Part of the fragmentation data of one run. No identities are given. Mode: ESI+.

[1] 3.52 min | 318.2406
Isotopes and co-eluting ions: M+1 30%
| m/z | rel. int. |
|---|---|
| 60.083 | 39 |
| 61.030 | 39 |
| 69.072 | 39 |
| 85.030 | 194 |
| 86.005 | 39 |
| 88.075 | 39 |
| 94.860 | 39 |
| 95.004 | 39 |
| 97.058 | 39 |
| 98.976 | 116 |
| 119.835 | 39 |
| 135.035 | 77 |
| 139.115 | 39 |
| 145.062 | 39 |
| 148.085 | 39 |
| 150.065 | 39 |
| 151.097 | 39 |
| 152.060 | 999 |
| 155.040 | 39 |
| 167.073 | 77 |
| 172.983 | 39 |
| 194.871 | 39 |
| 202.873 | 39 |
| 203.062 | 39 |
| 204.126 | 39 |
| 208.085 | 39 |
| 216.951 | 39 |
| 256.977 | 77 |

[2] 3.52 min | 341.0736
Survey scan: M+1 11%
| m/z | rel. int. |
|---|---|
| 46.066 | 46 |
| 56.055 | 46 |
| 73.079 | 228 |
| 85.028 | 91 |
| 98.983 | 46 |
| 100.979 | 46 |
| 124.092 | 46 |
| 134.019 | 46 |
| 153.062 | 46 |
| 154.939 | 46 |
| 172.952 | 46 |
| 176.890 | 46 |
| 183.040 | 46 |
| 190.016 | 999 |
| 194.924 | 46 |
| 196.946 | 137 |
| 198.153 | 46 |
| 201.766 | 46 |
| 202.935 | 46 |
| 210.816 | 46 |
| 214.965 | 876 |
| 216.951 | 46 |
| 232.977 | 91 |
| 238.964 | 46 |
| 241.008 | 46 |
| 241.999 | 46 |
| 258.975 | 182 |
| 278.295 | 91 |

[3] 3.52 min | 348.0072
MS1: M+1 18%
| m/z | rel. int. |
|---|---|
| 56.966 | 250 |
| 98.987 | 999 |
| 110.973 | 250 |
| 136.070 | 250 |
| 152.067 | 250 |
| 167.095 | 250 |
| 175.002 | 250 |
| 176.985 | 250 |
| 181.956 | 250 |
| 184.005 | 250 |
| 190.020 | 500 |
| 195.116 | 500 |
| 196.020 | 250 |
| 197.165 | 250 |
| 202.919 | 250 |
| 204.910 | 250 |
| 205.851 | 250 |
| 214.040 | 250 |
| 214.967 | 749 |
| 229.862 | 250 |
| 238.972 | 250 |
| 244.980 | 500 |
| 250.027 | 250 |
| 269.965 | 250 |
| 283.018 | 250 |
| 287.986 | 749 |
| 299.900 | 500 |
| 348.005 | 500 |

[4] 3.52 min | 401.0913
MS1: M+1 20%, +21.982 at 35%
| m/z | rel. int. |
|---|---|
| 41.932 | 73 |
| 110.976 | 73 |
| 143.090 | 73 |
| 174.038 | 73 |
| 190.016 | 218 |
| 208.016 | 73 |
| 232.021 | 73 |
| 237.911 | 73 |
| 242.951 | 73 |
| 250.034 | 999 |
| 256.973 | 145 |
| 258.977 | 145 |
| 261.769 | 62 |
| 264.043 | 62 |
| 268.045 | 73 |
| 274.911 | 73 |
| 281.259 | 73 |
| 285.247 | 62 |
| 285.767 | 62 |
| 287.969 | 73 |
| 288.198 | 62 |
| 297.924 | 73 |
| 298.051 | 73 |
| 299.944 | 73 |
| 307.953 | 73 |
| 313.047 | 73 |
| 324.033 | 145 |
| 341.064 | 290 |

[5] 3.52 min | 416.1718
| m/z | rel. int. |
|---|---|
| 48.040 | 51 |
| 57.030 | 51 |
| 66.029 | 51 |
| 71.087 | 203 |
| 82.035 | 51 |
| 85.906 | 51 |
| 106.871 | 51 |
| 112.047 | 51 |
| 119.036 | 51 |
| 129.066 | 51 |
| 131.835 | 51 |
| 135.103 | 51 |
| 136.069 | 866 |
| 152.069 | 51 |
| 164.059 | 51 |
| 177.066 | 102 |
| 178.073 | 102 |
| 192.060 | 51 |
| 205.107 | 51 |
| 217.090 | 301 |
| 227.957 | 51 |
| 228.084 | 51 |
| 235.101 | 152 |
| 247.103 | 203 |
| 256.979 | 102 |
| 257.978 | 254 |
| 265.110 | 999 |
| 341.059 | 102 |

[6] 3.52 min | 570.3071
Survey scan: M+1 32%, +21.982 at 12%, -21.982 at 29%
| m/z | rel. int. |
|---|---|
| 67.055 | 67 |
| 119.088 | 67 |
| 121.081 | 67 |
| 135.890 | 67 |
| 136.067 | 135 |
| 149.139 | 67 |
| 163.158 | 67 |
| 189.134 | 67 |
| 243.008 | 67 |
| 247.100 | 67 |
| 253.822 | 67 |
| 257.193 | 67 |
| 258.923 | 67 |
| 265.113 | 202 |
| 273.923 | 67 |
| 308.797 | 67 |
| 342.204 | 67 |
| 349.964 | 67 |
| 360.026 | 67 |
| 367.280 | 67 |
| 385.288 | 999 |
| 398.301 | 67 |
| 444.071 | 67 |
| 459.294 | 67 |
| 473.972 | 67 |
| 477.583 | 67 |
| 483.204 | 67 |
| 493.044 | 67 |

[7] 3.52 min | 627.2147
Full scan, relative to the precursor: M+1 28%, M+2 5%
| m/z | rel. int. |
|---|---|
| 174.046 | 999 |
| 325.104 | 427 |
| 385.285 | 48 |

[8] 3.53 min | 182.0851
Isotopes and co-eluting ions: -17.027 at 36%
| m/z | rel. int. |
|---|---|
| 54.989 | 140 |
| 55.991 | 84 |
| 69.010 | 84 |
| 71.959 | 84 |
| 83.000 | 314 |
| 86.039 | 56 |
| 97.058 | 140 |
| 98.980 | 999 |
| 99.983 | 565 |
| 111.010 | 84 |
| 113.052 | 84 |
| 137.057 | 56 |
| 138.046 | 56 |
| 156.108 | 56 |

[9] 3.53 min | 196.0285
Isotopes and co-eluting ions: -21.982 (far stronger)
| m/z | rel. int. |
|---|---|
| 45.047 | 358 |
| 56.021 | 72 |
| 56.965 | 72 |
| 59.053 | 72 |
| 69.961 | 72 |
| 73.029 | 215 |
| 76.963 | 72 |
| 82.999 | 72 |
| 96.950 | 72 |
| 98.978 | 286 |
| 99.985 | 143 |
| 110.041 | 72 |
| 111.008 | 72 |
| 112.040 | 72 |
| 113.955 | 143 |
| 124.080 | 72 |
| 135.033 | 143 |
| 136.069 | 72 |
| 136.821 | 61 |
| 137.062 | 72 |
| 140.017 | 61 |
| 141.941 | 72 |
| 152.059 | 999 |
| 169.070 | 72 |
| 170.787 | 72 |
| 174.094 | 72 |
| 178.081 | 72 |
| 178.862 | 72 |

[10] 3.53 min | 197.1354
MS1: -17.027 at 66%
| m/z | rel. int. |
|---|---|
| 46.067 | 70 |
| 84.083 | 52 |
| 110.036 | 199 |
| 134.101 | 55 |
| 135.036 | 418 |
| 152.060 | 999 |

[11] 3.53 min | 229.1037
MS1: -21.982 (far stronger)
| m/z | rel. int. |
|---|---|
| 84.120 | 128 |
| 98.979 | 128 |
| 102.931 | 128 |
| 105.946 | 128 |
| 110.039 | 639 |
| 134.107 | 128 |
| 135.035 | 639 |
| 138.000 | 128 |
| 146.920 | 384 |
| 151.060 | 110 |
| 152.060 | 999 |
| 153.039 | 110 |
| 154.967 | 110 |
| 155.149 | 110 |
| 158.981 | 110 |
| 163.124 | 128 |
| 163.861 | 110 |
| 166.963 | 110 |
| 170.079 | 110 |
| 170.954 | 110 |
| 171.979 | 110 |
| 175.080 | 110 |
| 177.150 | 110 |
| 177.781 | 110 |
| 179.009 | 110 |
| 203.859 | 128 |
| 206.038 | 128 |
| 215.775 | 128 |

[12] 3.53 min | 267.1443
| m/z | rel. int. |
|---|---|
| 45.033 | 200 |
| 56.048 | 400 |
| 57.034 | 599 |
| 70.071 | 400 |
| 74.063 | 999 |
| 83.028 | 400 |
| 84.041 | 200 |
| 91.063 | 200 |
| 98.100 | 200 |
| 98.989 | 400 |
| 101.075 | 200 |
| 102.907 | 200 |
| 116.085 | 200 |
| 120.083 | 799 |
| 122.071 | 200 |
| 122.957 | 200 |
| 126.073 | 200 |
| 136.070 | 599 |
| 137.071 | 599 |
| 138.056 | 200 |
| 144.149 | 200 |
| 148.066 | 400 |
| 149.070 | 400 |
| 152.066 | 400 |
| 190.009 | 599 |
| 204.112 | 400 |
| 208.081 | 599 |
| 226.087 | 599 |

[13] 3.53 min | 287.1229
| m/z | rel. int. |
|---|---|
| 110.035 | 34 |
| 128.958 | 34 |
| 135.040 | 34 |
| 136.066 | 999 |
| 152.060 | 773 |
| 196.948 | 34 |

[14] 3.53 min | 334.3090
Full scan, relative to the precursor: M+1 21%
| m/z | rel. int. |
|---|---|
| 46.064 | 333 |
| 70.067 | 333 |
| 77.897 | 333 |
| 78.089 | 333 |
| 83.086 | 666 |
| 97.055 | 333 |
| 98.973 | 666 |
| 110.029 | 333 |
| 113.939 | 333 |
| 136.067 | 999 |
| 137.036 | 333 |
| 140.053 | 333 |
| 141.053 | 333 |
| 145.996 | 333 |
| 147.078 | 333 |
| 152.059 | 666 |
| 159.041 | 333 |
| 182.087 | 333 |
| 183.063 | 333 |
| 184.784 | 333 |
| 195.097 | 333 |
| 232.932 | 333 |
| 245.072 | 333 |
| 252.045 | 333 |
| 256.968 | 333 |
| 280.270 | 333 |
| 298.286 | 666 |
| 305.914 | 333 |

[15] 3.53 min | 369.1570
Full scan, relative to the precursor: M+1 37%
| m/z | rel. int. |
|---|---|
| 79.960 | 157 |
| 92.943 | 157 |
| 96.914 | 157 |
| 122.073 | 157 |
| 145.082 | 999 |
| 146.059 | 157 |
| 147.059 | 157 |
| 152.059 | 314 |
| 157.082 | 157 |
| 174.042 | 157 |
| 180.208 | 157 |
| 193.842 | 157 |
| 194.130 | 157 |
| 218.098 | 471 |
| 228.828 | 135 |
| 231.803 | 135 |
| 232.281 | 157 |
| 234.923 | 135 |
| 236.930 | 157 |
| 242.170 | 157 |
| 246.171 | 157 |
| 254.720 | 135 |
| 254.965 | 135 |
| 269.051 | 157 |
| 286.944 | 157 |
| 335.056 | 157 |
| 335.731 | 157 |
| 359.191 | 157 |

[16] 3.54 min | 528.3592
| m/z | rel. int. |
|---|---|
| 61.922 | 500 |
| 104.109 | 999 |
| 114.071 | 500 |
| 147.083 | 500 |
| 218.085 | 500 |
| 224.944 | 500 |
| 236.945 | 500 |
| 244.098 | 500 |
| 321.697 | 428 |
| 321.881 | 428 |
| 322.693 | 428 |
| 324.043 | 428 |
| 324.331 | 500 |
| 324.947 | 428 |
| 328.205 | 428 |
| 333.007 | 428 |
| 333.258 | 428 |
| 340.151 | 428 |
| 340.657 | 428 |
| 341.072 | 999 |
| 341.266 | 500 |
| 372.117 | 500 |
| 381.101 | 428 |
| 382.111 | 500 |
| 390.780 | 500 |
| 396.975 | 500 |
| 405.440 | 500 |
| 444.524 | 500 |

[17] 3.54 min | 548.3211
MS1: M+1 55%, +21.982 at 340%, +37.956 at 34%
| m/z | rel. int. |
|---|---|
| 81.989 | 151 |
| 148.022 | 151 |
| 151.154 | 151 |
| 174.049 | 151 |
| 192.836 | 151 |
| 202.189 | 151 |
| 221.107 | 151 |
| 266.710 | 151 |
| 293.232 | 151 |
| 308.874 | 151 |
| 322.083 | 151 |
| 323.729 | 151 |
| 356.910 | 151 |
| 363.305 | 999 |
| 388.254 | 151 |
| 395.288 | 151 |
| 404.786 | 151 |
| 420.118 | 151 |
| 425.960 | 151 |
| 430.007 | 151 |
| 432.143 | 151 |
| 446.651 | 151 |
| 461.266 | 151 |
| 487.961 | 151 |
| 488.082 | 151 |
| 499.361 | 151 |
| 502.904 | 151 |
| 530.276 | 151 |

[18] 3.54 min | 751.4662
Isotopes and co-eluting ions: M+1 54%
| m/z | rel. int. |
|---|---|
| 108.862 | 157 |
| 167.841 | 79 |
| 173.103 | 79 |
| 179.803 | 79 |
| 184.079 | 539 |
| 203.813 | 79 |
| 206.838 | 79 |
| 212.819 | 79 |
| 220.268 | 79 |
| 223.914 | 79 |
| 228.031 | 79 |
| 228.919 | 79 |
| 230.255 | 79 |
| 231.145 | 79 |
| 233.810 | 79 |
| 363.297 | 157 |
| 397.947 | 79 |
| 398.298 | 79 |
| 403.808 | 79 |
| 407.488 | 79 |
| 413.050 | 79 |
| 413.953 | 79 |
| 482.970 | 157 |
| 582.401 | 157 |
| 673.489 | 314 |
| 683.960 | 157 |
| 707.484 | 157 |
| 751.464 | 999 |

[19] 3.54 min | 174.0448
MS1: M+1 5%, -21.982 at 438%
| m/z | rel. int. |
|---|---|
| 69.066 | 285 |
| 70.071 | 285 |
| 74.935 | 333 |
| 84.082 | 333 |
| 86.992 | 333 |
| 101.951 | 285 |
| 104.910 | 285 |
| 107.116 | 285 |
| 108.117 | 285 |
| 109.092 | 285 |
| 109.927 | 285 |
| 110.104 | 333 |
| 110.924 | 285 |
| 111.937 | 285 |
| 113.879 | 285 |
| 114.065 | 285 |
| 114.990 | 285 |
| 116.064 | 285 |
| 119.065 | 285 |
| 123.983 | 333 |
| 127.902 | 285 |
| 128.110 | 285 |
| 128.854 | 285 |
| 130.071 | 999 |
| 130.848 | 285 |
| 131.058 | 285 |
| 131.967 | 285 |
| 157.082 | 333 |

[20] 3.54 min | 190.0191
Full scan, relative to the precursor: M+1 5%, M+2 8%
| m/z | rel. int. |
|---|---|
| 41.042 | 999 |
| 48.954 | 428 |
| 53.045 | 428 |
| 53.895 | 428 |
| 54.050 | 428 |
| 55.054 | 500 |
| 56.946 | 428 |
| 57.062 | 500 |
| 58.996 | 999 |
| 60.059 | 500 |
| 69.017 | 500 |
| 72.047 | 500 |
| 73.013 | 500 |
| 78.010 | 500 |
| 81.035 | 500 |
| 109.098 | 500 |
| 117.054 | 500 |
| 118.072 | 500 |
| 129.063 | 428 |
| 130.055 | 500 |
| 132.069 | 500 |
| 140.030 | 500 |
| 144.083 | 500 |
| 145.074 | 500 |
| 155.066 | 500 |
| 163.043 | 500 |
| 172.062 | 500 |
| 173.075 | 500 |

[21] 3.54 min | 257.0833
| m/z | rel. int. |
|---|---|
| 54.987 | 37 |
| 98.978 | 999 |
| 154.933 | 62 |
| 196.950 | 49 |

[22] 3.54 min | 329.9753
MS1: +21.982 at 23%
| m/z | rel. int. |
|---|---|
| 84.866 | 250 |
| 98.980 | 999 |
| 137.048 | 250 |
| 144.146 | 250 |
| 146.913 | 500 |
| 154.944 | 250 |
| 160.970 | 250 |
| 162.083 | 250 |
| 170.060 | 250 |
| 173.098 | 500 |
| 176.929 | 500 |
| 179.033 | 250 |
| 179.153 | 250 |
| 185.139 | 250 |
| 196.022 | 250 |
| 223.107 | 250 |
| 223.973 | 250 |
| 228.905 | 500 |
| 233.237 | 250 |
| 247.761 | 250 |
| 259.928 | 250 |
| 262.886 | 250 |
| 269.965 | 250 |
| 270.927 | 250 |
| 271.100 | 250 |
| 289.170 | 250 |
| 297.927 | 250 |
| 298.964 | 250 |

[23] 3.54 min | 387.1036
| m/z | rel. int. |
|---|---|
| 54.041 | 214 |
| 57.041 | 214 |
| 109.073 | 250 |
| 129.106 | 250 |
| 136.072 | 999 |
| 137.049 | 250 |
| 153.863 | 250 |
| 165.007 | 250 |
| 178.072 | 250 |
| 184.981 | 250 |
| 185.116 | 250 |
| 197.979 | 250 |
| 203.142 | 250 |
| 224.028 | 250 |
| 229.092 | 500 |
| 231.925 | 250 |
| 247.107 | 250 |
| 283.967 | 250 |
| 286.718 | 214 |
| 304.902 | 250 |
| 305.951 | 250 |
| 323.012 | 250 |
| 358.092 | 250 |
| 358.329 | 250 |
| 362.831 | 250 |
| 369.106 | 749 |
| 383.926 | 250 |
| 387.108 | 250 |

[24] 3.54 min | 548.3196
| m/z | rel. int. |
|---|---|
| 72.063 | 250 |
| 73.987 | 250 |
| 85.065 | 250 |
| 117.860 | 250 |
| 119.059 | 250 |
| 120.941 | 250 |
| 137.141 | 250 |
| 146.913 | 250 |
| 179.882 | 250 |
| 193.197 | 250 |
| 193.858 | 250 |
| 252.187 | 250 |
| 260.102 | 250 |
| 272.117 | 250 |
| 282.090 | 250 |
| 306.153 | 250 |
| 309.714 | 250 |
| 329.148 | 250 |
| 332.215 | 250 |
| 339.957 | 250 |
| 352.197 | 250 |
| 356.215 | 250 |
| 363.297 | 999 |
| 373.284 | 250 |
| 376.285 | 250 |
| 377.149 | 250 |
| 409.366 | 250 |
| 414.958 | 250 |

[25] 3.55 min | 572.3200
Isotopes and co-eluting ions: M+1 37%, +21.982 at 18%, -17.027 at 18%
| m/z | rel. int. |
|---|---|
| 149.878 | 61 |
| 154.933 | 121 |
| 159.815 | 61 |
| 160.910 | 61 |
| 167.110 | 61 |
| 167.985 | 61 |
| 181.160 | 61 |
| 184.118 | 61 |
| 186.958 | 61 |
| 187.093 | 61 |
| 197.153 | 61 |
| 201.177 | 61 |
| 201.834 | 61 |
| 205.986 | 61 |
| 211.885 | 61 |
| 232.240 | 121 |
| 248.966 | 61 |
| 281.795 | 61 |
| 309.284 | 61 |
| 315.069 | 61 |
| 318.958 | 61 |
| 355.297 | 121 |
| 373.919 | 121 |
| 375.745 | 121 |
| 387.313 | 999 |
| 421.961 | 121 |
| 462.178 | 121 |
| 478.409 | 121 |

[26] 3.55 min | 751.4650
| m/z | rel. int. |
|---|---|
| 53.039 | 120 |
| 166.970 | 60 |
| 178.954 | 60 |
| 183.942 | 60 |
| 184.081 | 179 |
| 188.856 | 60 |
| 193.803 | 60 |
| 220.954 | 60 |
| 226.051 | 60 |
| 234.798 | 60 |
| 234.979 | 60 |
| 235.097 | 60 |
| 239.751 | 60 |
| 385.305 | 60 |
| 387.304 | 120 |
| 387.775 | 60 |
| 391.192 | 120 |
| 391.662 | 60 |
| 394.347 | 60 |
| 397.107 | 60 |
| 397.322 | 60 |
| 599.138 | 120 |
| 664.438 | 179 |
| 673.493 | 299 |
| 692.000 | 120 |
| 697.820 | 120 |
| 707.487 | 120 |
| 751.471 | 999 |

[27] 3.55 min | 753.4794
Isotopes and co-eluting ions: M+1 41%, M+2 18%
| m/z | rel. int. |
|---|---|
| 157.027 | 25 |
| 161.990 | 25 |
| 178.158 | 25 |
| 184.081 | 382 |
| 188.972 | 25 |
| 189.144 | 25 |
| 204.850 | 25 |
| 229.877 | 25 |
| 232.928 | 25 |
| 244.156 | 25 |
| 282.120 | 49 |
| 379.741 | 25 |
| 382.185 | 25 |
| 387.061 | 25 |
| 406.394 | 25 |
| 487.669 | 25 |
| 492.429 | 25 |
| 500.115 | 25 |
| 507.300 | 25 |
| 518.478 | 25 |
| 524.863 | 25 |
| 666.447 | 74 |
| 673.504 | 49 |
| 675.500 | 243 |
| 709.481 | 189 |
| 751.155 | 49 |
| 751.460 | 49 |
| 753.472 | 999 |

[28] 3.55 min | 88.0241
| m/z | rel. int. |
|---|---|
| 40.944 | 171 |
| 41.963 | 171 |
| 43.020 | 200 |
| 44.983 | 171 |
| 47.043 | 171 |
| 50.015 | 171 |
| 51.927 | 171 |
| 55.030 | 171 |
| 56.982 | 171 |
| 57.990 | 400 |
| 58.997 | 999 |
| 61.009 | 200 |
| 62.991 | 171 |
| 66.915 | 171 |
| 68.961 | 171 |
| 69.953 | 200 |
| 71.067 | 200 |
| 71.935 | 171 |
| 73.003 | 171 |
| 74.950 | 200 |
| 77.983 | 171 |
| 81.095 | 171 |
| 83.075 | 171 |
| 83.926 | 171 |
| 85.106 | 171 |
| 86.004 | 200 |

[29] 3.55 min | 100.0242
| m/z | rel. int. |
|---|---|
| 41.027 | 500 |
| 41.927 | 250 |
| 42.038 | 250 |
| 43.022 | 500 |
| 44.011 | 500 |
| 45.075 | 214 |
| 46.005 | 214 |
| 51.043 | 214 |
| 51.966 | 214 |
| 52.895 | 214 |
| 55.056 | 500 |
| 55.994 | 250 |
| 56.967 | 500 |
| 58.030 | 999 |
| 58.996 | 999 |
| 60.088 | 214 |
| 61.055 | 214 |
| 62.000 | 214 |
| 62.983 | 214 |
| 67.062 | 214 |
| 70.027 | 214 |
| 70.920 | 214 |
| 71.956 | 214 |
| 78.999 | 214 |
| 80.078 | 214 |
| 81.975 | 214 |
| 83.014 | 214 |
| 83.935 | 214 |

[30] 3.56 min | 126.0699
| m/z | rel. int. |
|---|---|
| 41.004 | 999 |
| 42.036 | 428 |
| 43.017 | 500 |
| 44.037 | 500 |
| 45.016 | 500 |
| 50.064 | 428 |
| 50.946 | 428 |
| 56.050 | 999 |
| 56.990 | 428 |
| 58.995 | 428 |
| 61.988 | 428 |
| 65.044 | 428 |
| 67.045 | 428 |
| 69.090 | 428 |
| 69.975 | 428 |
| 71.093 | 428 |
| 71.935 | 428 |
| 72.968 | 428 |
| 73.905 | 428 |
| 79.982 | 428 |
| 81.050 | 500 |
| 81.928 | 428 |
| 82.907 | 500 |
| 83.067 | 428 |
| 84.997 | 500 |
| 105.887 | 500 |
| 109.041 | 500 |
| 113.009 | 500 |

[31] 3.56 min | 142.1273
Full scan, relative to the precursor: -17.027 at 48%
| m/z | rel. int. |
|---|---|
| 41.038 | 250 |
| 43.019 | 250 |
| 44.015 | 500 |
| 46.022 | 214 |
| 49.037 | 214 |
| 54.034 | 214 |
| 55.056 | 999 |
| 55.896 | 214 |
| 56.982 | 250 |
| 58.065 | 214 |
| 58.932 | 214 |
| 59.955 | 250 |
| 62.072 | 214 |
| 62.970 | 214 |
| 68.058 | 250 |
| 69.047 | 749 |
| 71.953 | 250 |
| 73.908 | 250 |
| 76.997 | 250 |
| 82.999 | 500 |
| 84.932 | 214 |
| 85.923 | 250 |
| 91.056 | 749 |
| 95.060 | 250 |
| 96.083 | 214 |
| 96.925 | 214 |
| 100.976 | 500 |
| 111.006 | 500 |

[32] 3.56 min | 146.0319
| m/z | rel. int. |
|---|---|
| 57.987 | 66 |
| 58.996 | 999 |
| 86.991 | 60 |
| 100.025 | 433 |
| 105.002 | 40 |

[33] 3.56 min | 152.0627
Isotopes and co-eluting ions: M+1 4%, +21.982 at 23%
| m/z | rel. int. |
|---|---|
| 43.031 | 41 |
| 55.029 | 55 |
| 80.025 | 37 |
| 82.042 | 49 |
| 107.038 | 40 |
| 109.054 | 37 |
| 110.039 | 447 |
| 134.050 | 38 |
| 135.035 | 999 |
| 152.061 | 152 |

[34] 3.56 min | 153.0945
| m/z | rel. int. |
|---|---|
| 43.029 | 100 |
| 44.028 | 33 |
| 53.015 | 33 |
| 55.029 | 100 |
| 56.030 | 33 |
| 59.062 | 67 |
| 65.014 | 67 |
| 66.021 | 33 |
| 67.060 | 33 |
| 69.048 | 33 |
| 77.042 | 33 |
| 79.056 | 100 |
| 80.029 | 67 |
| 81.020 | 33 |
| 82.040 | 67 |
| 83.039 | 67 |
| 85.042 | 33 |
| 91.057 | 33 |
| 93.060 | 33 |
| 94.017 | 67 |
| 96.065 | 33 |
| 107.087 | 67 |
| 108.048 | 67 |
| 110.039 | 457 |
| 111.041 | 519 |
| 134.050 | 67 |
| 135.035 | 999 |
| 136.036 | 926 |

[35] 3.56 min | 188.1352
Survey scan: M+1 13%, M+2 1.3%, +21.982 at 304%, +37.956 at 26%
| m/z | rel. int. |
|---|---|
| 41.040 | 61 |
| 43.055 | 61 |
| 44.014 | 89 |
| 55.056 | 999 |
| 57.070 | 203 |
| 67.058 | 155 |
| 69.072 | 180 |
| 72.082 | 48 |
| 79.056 | 467 |
| 81.071 | 188 |
| 83.089 | 840 |
| 84.081 | 36 |
| 86.062 | 106 |
| 91.056 | 92 |
| 93.073 | 171 |
| 97.105 | 485 |
| 100.115 | 233 |
| 105.074 | 61 |
| 107.087 | 369 |
| 109.101 | 36 |
| 124.116 | 135 |
| 125.099 | 222 |
| 135.082 | 88 |
| 152.114 | 36 |

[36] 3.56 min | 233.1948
| m/z | rel. int. |
|---|---|
| 46.066 | 999 |
| 55.055 | 45 |
| 97.103 | 36 |
| 124.113 | 45 |
| 125.098 | 45 |
| 142.128 | 36 |
| 152.111 | 45 |

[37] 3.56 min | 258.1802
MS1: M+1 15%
| m/z | rel. int. |
|---|---|
| 46.065 | 40 |
| 57.034 | 40 |
| 60.083 | 81 |
| 69.072 | 40 |
| 71.951 | 40 |
| 85.030 | 999 |
| 97.066 | 40 |
| 98.978 | 928 |
| 99.981 | 40 |
| 112.924 | 40 |
| 126.070 | 642 |
| 144.104 | 81 |
| 154.939 | 40 |
| 258.177 | 40 |

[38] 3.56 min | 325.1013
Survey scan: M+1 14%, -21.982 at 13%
| m/z | rel. int. |
|---|---|
| 98.979 | 48 |
| 136.064 | 553 |
| 174.046 | 999 |
| 180.972 | 32 |
| 198.981 | 128 |
| 242.991 | 123 |

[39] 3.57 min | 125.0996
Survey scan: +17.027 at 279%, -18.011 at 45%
| m/z | rel. int. |
|---|---|
| 40.011 | 500 |
| 40.963 | 428 |
| 42.035 | 999 |
| 42.965 | 428 |
| 43.907 | 428 |
| 44.965 | 428 |
| 46.992 | 500 |
| 47.975 | 428 |
| 49.996 | 428 |
| 51.014 | 428 |
| 52.014 | 428 |
| 54.035 | 428 |
| 60.063 | 428 |
| 61.093 | 428 |
| 62.981 | 428 |
| 66.066 | 428 |
| 67.988 | 428 |
| 69.049 | 428 |
| 72.952 | 428 |
| 74.039 | 428 |
| 80.060 | 500 |
| 81.042 | 500 |
| 82.087 | 428 |
| 82.895 | 428 |
| 84.003 | 500 |
| 96.069 | 500 |
| 109.083 | 999 |
| 110.090 | 500 |

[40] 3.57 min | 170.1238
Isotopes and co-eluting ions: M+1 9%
| m/z | rel. int. |
|---|---|
| 41.042 | 42 |
| 42.034 | 84 |
| 43.020 | 126 |
| 44.016 | 168 |
| 53.040 | 84 |
| 55.055 | 999 |
| 56.031 | 42 |
| 57.070 | 210 |
| 58.066 | 84 |
| 67.055 | 84 |
| 68.056 | 42 |
| 69.072 | 84 |
| 70.067 | 42 |
| 72.046 | 84 |
| 77.047 | 42 |
| 79.062 | 84 |
| 81.072 | 168 |
| 82.052 | 42 |
| 83.090 | 168 |
| 86.064 | 42 |
| 91.057 | 168 |
| 97.109 | 84 |
| 100.116 | 126 |
| 107.089 | 84 |
| 117.074 | 84 |
| 124.092 | 126 |
| 125.098 | 84 |
| 143.063 | 84 |

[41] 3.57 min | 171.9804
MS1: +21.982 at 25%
| m/z | rel. int. |
|---|---|
| 41.038 | 428 |
| 43.018 | 500 |
| 44.015 | 428 |
| 45.051 | 500 |
| 46.946 | 428 |
| 55.052 | 500 |
| 56.965 | 500 |
| 57.068 | 500 |
| 60.081 | 500 |
| 67.058 | 999 |
| 77.042 | 500 |
| 81.063 | 500 |
| 84.057 | 500 |
| 95.087 | 500 |
| 98.972 | 500 |
| 100.090 | 500 |
| 112.924 | 500 |
| 117.059 | 428 |
| 118.944 | 428 |
| 128.051 | 500 |
| 129.117 | 500 |
| 131.063 | 500 |
| 132.074 | 999 |
| 143.065 | 999 |
| 145.087 | 500 |
| 147.076 | 500 |
| 155.068 | 500 |
| 170.075 | 500 |

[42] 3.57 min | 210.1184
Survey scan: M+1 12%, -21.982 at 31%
| m/z | rel. int. |
|---|---|
| 42.035 | 82 |
| 59.061 | 999 |
| 106.095 | 110 |
| 136.085 | 55 |

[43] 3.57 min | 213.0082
| m/z | rel. int. |
|---|---|
| 56.971 | 500 |
| 59.064 | 500 |
| 72.944 | 500 |
| 81.033 | 999 |
| 91.053 | 500 |
| 98.976 | 500 |
| 106.086 | 500 |
| 111.062 | 999 |
| 141.815 | 500 |
| 145.104 | 428 |
| 147.078 | 428 |
| 147.933 | 428 |
| 150.031 | 428 |
| 151.194 | 428 |
| 151.936 | 428 |
| 152.059 | 500 |
| 152.937 | 428 |
| 153.802 | 428 |
| 154.013 | 428 |
| 157.105 | 428 |
| 158.072 | 428 |
| 159.867 | 500 |
| 180.937 | 500 |
| 194.904 | 500 |
| 195.122 | 500 |
| 196.083 | 999 |
| 197.098 | 500 |
| 210.077 | 500 |

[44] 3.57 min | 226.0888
| m/z | rel. int. |
|---|---|
| 49.010 | 200 |
| 57.070 | 200 |
| 58.980 | 200 |
| 69.010 | 200 |
| 71.088 | 200 |
| 79.056 | 400 |
| 83.000 | 200 |
| 84.002 | 400 |
| 96.083 | 200 |
| 101.017 | 200 |
| 101.950 | 200 |
| 102.970 | 999 |
| 106.034 | 200 |
| 107.048 | 200 |
| 110.995 | 400 |
| 112.007 | 400 |
| 120.066 | 200 |
| 123.060 | 400 |
| 123.989 | 200 |
| 146.139 | 171 |
| 147.046 | 171 |
| 152.045 | 200 |
| 162.067 | 200 |
| 167.004 | 200 |
| 180.148 | 400 |
| 192.111 | 400 |
| 197.096 | 200 |
| 208.061 | 200 |

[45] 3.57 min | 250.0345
| m/z | rel. int. |
|---|---|
| 41.905 | 250 |
| 98.979 | 749 |
| 101.059 | 250 |
| 102.973 | 250 |
| 110.041 | 250 |
| 117.924 | 250 |
| 126.974 | 250 |
| 135.009 | 250 |
| 146.996 | 250 |
| 152.061 | 749 |
| 172.007 | 250 |
| 172.138 | 214 |
| 173.914 | 214 |
| 174.109 | 214 |
| 174.833 | 214 |
| 177.152 | 214 |
| 178.156 | 214 |
| 181.068 | 214 |
| 183.194 | 214 |
| 185.023 | 214 |
| 187.942 | 214 |
| 189.140 | 214 |
| 190.011 | 999 |
| 190.143 | 214 |
| 190.901 | 214 |
| 191.086 | 214 |
| 208.026 | 250 |
| 233.164 | 250 |

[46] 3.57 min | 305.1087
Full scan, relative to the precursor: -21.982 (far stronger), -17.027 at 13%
| m/z | rel. int. |
|---|---|
| 46.066 | 999 |
| 69.073 | 500 |
| 97.102 | 500 |
| 120.081 | 500 |
| 152.083 | 500 |
| 158.045 | 500 |
| 167.034 | 500 |
| 178.900 | 500 |
| 185.057 | 500 |
| 193.238 | 428 |
| 193.774 | 428 |
| 194.989 | 428 |
| 198.977 | 428 |
| 200.063 | 500 |
| 202.964 | 500 |
| 204.032 | 428 |
| 204.941 | 428 |
| 206.953 | 428 |
| 245.955 | 500 |
| 249.097 | 500 |
| 257.088 | 500 |
| 263.705 | 500 |
| 270.076 | 500 |
| 278.211 | 500 |
| 287.095 | 500 |
| 288.084 | 500 |
| 298.109 | 500 |
| 305.107 | 500 |

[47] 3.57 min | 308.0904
| m/z | rel. int. |
|---|---|
| 78.961 | 333 |
| 96.047 | 333 |
| 101.064 | 333 |
| 136.069 | 666 |
| 138.121 | 333 |
| 142.038 | 333 |
| 185.134 | 285 |
| 185.991 | 333 |
| 188.179 | 285 |
| 188.802 | 285 |
| 190.013 | 333 |
| 190.961 | 285 |
| 192.089 | 285 |
| 194.216 | 285 |
| 195.794 | 285 |
| 198.997 | 285 |
| 202.042 | 333 |
| 202.812 | 285 |
| 205.114 | 285 |
| 205.224 | 285 |
| 206.028 | 285 |
| 207.838 | 285 |
| 218.162 | 333 |
| 226.022 | 999 |
| 241.965 | 333 |
| 245.066 | 333 |
| 248.060 | 333 |
| 250.036 | 333 |

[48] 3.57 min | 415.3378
| m/z | rel. int. |
|---|---|
| 98.974 | 121 |
| 119.089 | 606 |
| 136.071 | 121 |
| 147.059 | 121 |
| 172.944 | 121 |
| 213.237 | 121 |
| 234.041 | 121 |
| 241.849 | 121 |
| 250.977 | 121 |
| 256.968 | 999 |
| 257.979 | 104 |
| 261.239 | 104 |
| 262.237 | 104 |
| 263.794 | 104 |
| 264.139 | 104 |
| 268.107 | 104 |
| 269.093 | 104 |
| 270.049 | 104 |
| 271.992 | 104 |
| 273.059 | 104 |
| 273.884 | 104 |
| 287.023 | 121 |
| 296.965 | 121 |
| 308.210 | 121 |
| 312.970 | 121 |
| 360.853 | 121 |
| 385.203 | 121 |
| 415.339 | 243 |

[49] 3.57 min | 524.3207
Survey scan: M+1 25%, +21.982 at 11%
| m/z | rel. int. |
|---|---|
| 265.262 | 39 |
| 339.304 | 999 |
| 352.292 | 39 |

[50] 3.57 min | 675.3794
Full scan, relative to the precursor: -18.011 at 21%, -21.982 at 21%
| m/z | rel. int. |
|---|---|
| 69.069 | 59 |
| 70.941 | 59 |
| 179.231 | 59 |
| 184.082 | 59 |
| 193.954 | 59 |
| 195.832 | 59 |
| 207.263 | 59 |
| 233.740 | 59 |
| 242.766 | 59 |
| 260.874 | 59 |
| 267.307 | 59 |
| 283.210 | 117 |
| 339.309 | 999 |
| 341.285 | 59 |
| 343.771 | 59 |
| 352.292 | 59 |
| 401.102 | 59 |
| 415.345 | 235 |
| 417.361 | 59 |
| 419.240 | 59 |
| 481.418 | 59 |
| 486.894 | 59 |
| 495.241 | 59 |
| 514.388 | 59 |
| 528.698 | 59 |
| 531.128 | 59 |
| 570.809 | 59 |
| 598.932 | 59 |

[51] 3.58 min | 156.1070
| m/z | rel. int. |
|---|---|
| 41.046 | 250 |
| 42.034 | 214 |
| 43.031 | 214 |
| 45.049 | 214 |
| 45.945 | 214 |
| 56.968 | 500 |
| 58.065 | 250 |
| 68.053 | 214 |
| 69.073 | 250 |
| 70.030 | 214 |
| 71.077 | 250 |
| 72.082 | 250 |
| 72.937 | 250 |
| 82.057 | 250 |
| 83.062 | 749 |
| 93.047 | 999 |
| 96.083 | 500 |
| 97.066 | 250 |
| 110.076 | 999 |
| 111.062 | 500 |
| 112.088 | 214 |
| 113.055 | 214 |
| 114.077 | 250 |
| 114.945 | 214 |
| 117.932 | 250 |
| 137.934 | 250 |
| 139.046 | 250 |
| 156.108 | 500 |

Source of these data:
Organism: Homo sapiens
Acquired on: ABI Sciex 6600 TripleTOF
Material: breast cancer cells
Genotype: YEATS6 knockdown
Strain: MCF-7
Run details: chromatography: Reversed phase; ACQUITY UPLC BEH Amide (100 x 2.1mm,1.7um); sample source: MCF-7 cell
Study: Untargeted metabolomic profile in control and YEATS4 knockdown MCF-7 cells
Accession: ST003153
